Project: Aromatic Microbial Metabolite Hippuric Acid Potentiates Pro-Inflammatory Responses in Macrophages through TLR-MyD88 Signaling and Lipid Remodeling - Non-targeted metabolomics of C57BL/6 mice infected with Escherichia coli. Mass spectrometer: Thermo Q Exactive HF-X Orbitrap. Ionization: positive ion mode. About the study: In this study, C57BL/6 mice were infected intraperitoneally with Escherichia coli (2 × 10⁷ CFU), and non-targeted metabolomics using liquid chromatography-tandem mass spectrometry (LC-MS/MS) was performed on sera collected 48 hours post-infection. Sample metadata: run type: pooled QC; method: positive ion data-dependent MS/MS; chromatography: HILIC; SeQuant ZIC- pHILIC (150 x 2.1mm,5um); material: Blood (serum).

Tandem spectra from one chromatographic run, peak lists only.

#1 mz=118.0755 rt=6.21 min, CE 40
[59.073, 100]; [58.065, 81]; [57.081, 5]; [64.097, 4]

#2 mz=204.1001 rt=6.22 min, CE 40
[85.029, 100]; [145.050, 13]; [60.081, 11]

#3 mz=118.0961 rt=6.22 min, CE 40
[59.073, 100]; [58.065, 74]; [72.081, 6]; [99.025, 5]

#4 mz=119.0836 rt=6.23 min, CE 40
[60.077, 100]; [59.069, 66]; [59.073, 64]; [58.066, 42]; [112.850, 8]; [80.115, 7]

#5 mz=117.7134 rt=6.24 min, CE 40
[59.073, 100]; [58.066, 68]; [72.081, 5]

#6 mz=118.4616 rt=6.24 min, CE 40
[59.073, 100]; [58.066, 86]; [99.905, 8]

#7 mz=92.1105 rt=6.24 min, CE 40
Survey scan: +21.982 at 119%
[92.110, 100]; [74.087, 43]; [61.065, 12]

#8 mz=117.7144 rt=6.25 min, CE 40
[59.073, 100]; [58.065, 85]; [72.081, 7]

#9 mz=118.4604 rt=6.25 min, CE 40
[59.073, 100]; [58.065, 85]; [53.954, 6]

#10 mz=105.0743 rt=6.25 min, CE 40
[95.049, 100]; [77.039, 48]; [79.054, 46]

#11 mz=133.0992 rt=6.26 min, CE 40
[87.100, 100]; [86.096, 29]; [128.963, 14]; [69.052, 11]; [82.968, 11]; [54.940, 11]

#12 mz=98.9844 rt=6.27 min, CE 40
[98.984, 100]; [82.029, 4]

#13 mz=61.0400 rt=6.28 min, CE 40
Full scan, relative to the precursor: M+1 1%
[61.040, 100]

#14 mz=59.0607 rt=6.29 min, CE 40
[59.061, 100]; [58.066, 9]

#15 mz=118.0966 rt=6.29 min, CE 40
[59.073, 100]; [58.065, 89]; [93.981, 6]

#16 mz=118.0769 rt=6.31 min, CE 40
[59.073, 100]; [58.066, 77]

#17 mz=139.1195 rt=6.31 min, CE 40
[139.123, 100]; [92.110, 34]; [111.092, 9]; [121.040, 6]; [98.097, 5]

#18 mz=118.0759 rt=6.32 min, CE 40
[59.073, 100]; [58.065, 68]; [111.123, 4]; [53.067, 4]

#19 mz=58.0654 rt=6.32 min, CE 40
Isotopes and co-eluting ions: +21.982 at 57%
[58.066, 100]; [54.318, 5]

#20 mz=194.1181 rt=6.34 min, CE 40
[72.081, 100]; [123.011, 45]; [71.073, 16]; [194.118, 10]; [135.044, 8]; [147.081, 7]; [59.049, 4]

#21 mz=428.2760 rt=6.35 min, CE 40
[228.361, 100]; [304.222, 92]; [142.558, 54]; [79.962, 52]; [86.738, 50]; [160.720, 49]; [112.551, 48]; [245.646, 47]; [75.885, 43]; [61.544, 43]

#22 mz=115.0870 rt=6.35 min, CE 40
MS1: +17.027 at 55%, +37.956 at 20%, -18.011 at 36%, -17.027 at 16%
[115.087, 100]; [98.060, 92]; [72.081, 49]; [69.070, 24]; [55.055, 20]; [80.058, 14]; [73.954, 13]; [97.084, 13]

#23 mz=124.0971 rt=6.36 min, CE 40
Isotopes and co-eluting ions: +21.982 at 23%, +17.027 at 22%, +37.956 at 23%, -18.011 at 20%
[83.060, 100]; [84.874, 77]; [88.080, 75]; [61.090, 70]

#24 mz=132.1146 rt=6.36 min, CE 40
[86.097, 100]; [91.391, 9]

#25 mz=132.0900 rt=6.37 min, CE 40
[86.097, 100]; [96.224, 11]; [62.987, 10]

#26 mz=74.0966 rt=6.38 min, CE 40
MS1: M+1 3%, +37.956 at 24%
[74.097, 100]; [56.050, 1]

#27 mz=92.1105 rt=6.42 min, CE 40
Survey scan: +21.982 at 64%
[92.111, 100]; [74.087, 59]; [61.065, 10]; [55.065, 3]; [52.900, 3]

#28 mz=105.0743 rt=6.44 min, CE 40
[95.049, 100]; [77.039, 85]; [79.054, 62]

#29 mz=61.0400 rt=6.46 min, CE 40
[61.040, 100]; [61.011, 1]

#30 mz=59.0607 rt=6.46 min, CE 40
[59.061, 100]; [58.065, 6]; [58.239, 1]
